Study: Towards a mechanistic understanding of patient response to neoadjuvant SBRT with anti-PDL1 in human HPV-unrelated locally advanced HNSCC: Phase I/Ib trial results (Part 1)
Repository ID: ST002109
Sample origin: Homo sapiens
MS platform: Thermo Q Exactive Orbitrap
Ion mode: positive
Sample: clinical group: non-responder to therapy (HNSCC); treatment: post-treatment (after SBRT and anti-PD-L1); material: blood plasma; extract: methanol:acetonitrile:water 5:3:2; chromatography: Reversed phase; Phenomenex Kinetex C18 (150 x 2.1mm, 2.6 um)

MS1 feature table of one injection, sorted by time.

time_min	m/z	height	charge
0.20	130.159	2.4e4	-
0.20	138.995	2.4e4	-
0.20	192.050	2.3e4	-
0.20	168.055	2.3e4	-
0.20	129.102	2.2e4	-
0.20	730.244	2.0e4	-
0.21	658.224	2.6e4	-
0.21	436.166	2.4e4	-
0.21	216.123	2.2e4	-
0.23	116.972	2.8e4	-
0.23	130.017	2.3e4	-
0.23	172.170	2.2e4	-
0.23	613.163	2.1e4	-
0.23	242.983	2.1e4	-
0.24	94.066	2.9e4	-
0.25	359.028	2.4e4	-
0.25	165.983	2.2e4	-
0.25	125.003	2.0e4	-
0.25	163.112	2.1e4	-
0.25	171.065	2.0e4	-
0.26	383.983	2.4e4	-
0.26	190.107	2.3e4	-
0.27	100.012	2.6e4	-
0.27	174.128	2.4e4	-
0.29	115.070	2.4e4	-
0.29	104.031	2.4e4	-
0.29	118.032	2.3e4	-
0.30	129.055	1.5e5	-
0.30	159.065	2.8e4	-
0.30	164.067	2.2e4	-
0.31	253.216	2.3e4	-
0.31	111.541	2.1e4	-
0.33	118.065	2.4e4	-
0.33	141.102	2.3e4	-
0.33	217.106	2.1e4	-
0.33	138.995	2.0e4	-
0.34	122.097	2.0e4	-
0.34	129.074	2.6e4	-
0.34	120.081	2.2e4	-
0.36	111.541	2.9e4	-
0.36	411.093	2.6e4	-
0.36	129.091	2.5e4	-
0.36	300.290	2.3e4	-
0.36	125.024	2.0e4	-
0.37	331.284	2.9e4	-
0.37	595.135	2.4e4	-
0.37	179.092	2.4e4	-
0.37	77.043	2.1e4	-
0.38	182.058	3.0e4	-
0.38	658.224	2.8e4	-
0.38	215.164	2.7e4	-
0.38	186.112	2.6e4	-
0.38	130.017	2.4e4	-
0.38	116.043	2.2e4	-
0.38	192.050	2.1e4	-
0.39	204.967	2.2e4	-
0.39	116.002	3.1e4	-
0.39	140.996	2.8e4	-
0.39	730.244	2.3e4	-
0.39	242.982	2.3e4	-
0.39	164.067	2.3e4	-
0.40	129.055	1.5e5	-
0.40	200.996	3.1e4	-
0.40	204.123	3.0e4	-
0.40	188.092	2.9e4	-
0.40	90.977	2.6e4	-
0.40	302.019	2.6e4	-
0.40	218.139	2.6e4	-
0.40	241.179	2.5e4	-
0.40	224.128	2.5e4	-
0.40	130.159	2.5e4	-
0.40	116.972	2.3e4	-
0.40	197.117	2.2e4	-
0.40	138.995	2.2e4	-
0.40	106.050	2.2e4	-
0.40	129.979	2.2e4	-
0.40	150.055	2.1e4	-
0.40	162.998	3.3e4	-
0.40	100.012	2.5e4	-
0.40	139.963	2.1e4	-
0.41	156.984	2.1e4	-
0.41	118.032	2.1e4	-
0.43	179.107	2.4e4	-
0.43	129.055	1.4e5	-
0.44	189.959	3.4e4	-
0.44	121.040	2.5e4	-
0.44	613.162	2.2e4	-
0.44	168.055	2.1e4	-
0.47	125.043	1.9e4	-
0.48	71.050	3.0e4	-
0.48	253.216	2.8e4	-
0.48	359.028	2.5e4	-
0.48	521.137	2.1e4	-
0.48	163.112	1.9e4	-
0.48	137.133	1.8e4	-
0.49	100.033	3.0e4	-
0.49	217.106	2.6e4	-
0.49	160.060	2.5e4	-
0.49	97.515	2.6e4	-
0.49	269.247	2.5e4	-
0.49	447.099	2.3e4	-
0.49	164.920	2.0e4	-
0.50	172.170	2.6e4	-
0.50	115.070	2.5e4	-
0.50	227.022	2.5e4	-
0.50	171.076	2.4e4	-
0.50	215.016	2.3e4	-
0.50	215.164	2.1e4	-
0.51	129.055	1.5e5	-
0.51	90.977	3.3e4	-
0.51	207.033	3.1e4	-
0.51	94.066	3.1e4	-
0.51	230.982	2.9e4	-
0.51	88.113	2.8e4	-
0.51	120.081	2.5e4	-
0.51	120.066	2.4e4	-
0.51	212.092	2.2e4	-
0.51	218.139	2.2e4	-
0.52	202.107	2.4e4	-
0.54	115.958	8.4e4	-
0.54	198.011	7.9e4	-
0.55	155.013	9.7e4	-
0.55	211.039	2.0e5	-
0.55	188.023	1.7e5	-
0.55	144.992	1.3e5	-
0.55	105.111	1.1e5	-
0.55	286.942	1.0e5	-
0.55	263.926	9.2e4	-
0.56	156.984	2.6e5	-
0.56	174.991	2.6e5	-
0.56	193.002	1.8e5	-
0.56	80.035	1.7e5	-
0.56	325.019	1.7e5	-
0.56	276.954	1.6e5	-
0.56	103.521	1.5e5	-
0.56	169.529	1.2e5	-
0.56	103.549	1.2e5	-
0.56	107.031	1.1e5	-
0.56	278.987	1.1e5	-
0.56	158.981	1.1e5	-
0.56	136.001	1.0e5	-
0.56	186.027	7.9e4	-
0.56	242.967	7.6e4	-
0.56	177.024	1.9e5	-
0.56	107.040	1.9e5	-
0.56	247.948	1.8e5	-
0.56	177.051	1.7e5	-
0.56	184.030	1.6e5	-
0.56	260.977	1.5e5	-
0.56	140.011	1.5e5	-
0.56	268.015	1.5e5	-
0.56	161.029	1.3e5	-
0.56	249.946	1.0e5	-
0.56	288.023	8.4e4	-
0.56	134.045	6.7e4	-
0.56	174.995	6.3e4	-
0.57	149.016	2.6e5	-
0.57	291.976	2.5e5	-
0.57	310.954	2.5e5	-
0.57	238.000	2.4e5	-
0.57	270.964	2.4e5	-
0.57	218.984	2.3e5	-
0.57	96.535	2.0e5	-
0.57	172.045	2.0e5	-
0.57	99.045	2.0e5	-
0.57	177.007	2.0e5	-
0.57	159.014	1.9e5	-
0.57	118.548	1.9e5	-
0.57	196.973	1.7e5	-
0.57	165.051	1.7e5	-
0.57	353.947	1.6e5	-
0.57	225.987	1.5e5	-
0.57	309.041	1.4e5	-
0.57	66.020	1.3e5	-
0.57	174.025	1.2e5	-
0.57	287.027	1.2e5	-
0.57	372.924	1.1e5	-
0.57	325.061	9.8e4	-
0.57	157.046	9.0e4	-
0.57	119.988	8.7e4	-
0.57	374.957	6.7e4	-
0.57	193.028	6.3e4	-
0.57	272.961	6.2e4	-
0.57	84.038	2.7e5	-
0.57	318.937	2.4e5	-
0.57	68.983	2.4e5	-
0.57	147.516	2.0e5	-
0.57	177.996	1.8e5	-
0.57	71.532	9.9e4	-
0.58	168.010	2.7e5	-
0.58	168.513	2.6e5	-
0.58	170.012	1.7e5	-
0.58	138.511	1.6e5	-
0.58	101.053	1.6e5	-
0.58	147.999	1.6e5	-
0.58	157.005	1.5e5	-
0.58	106.964	1.3e5	-
0.58	143.011	1.3e5	-
0.58	65.012	1.1e5	-
0.58	89.546	1.1e5	-
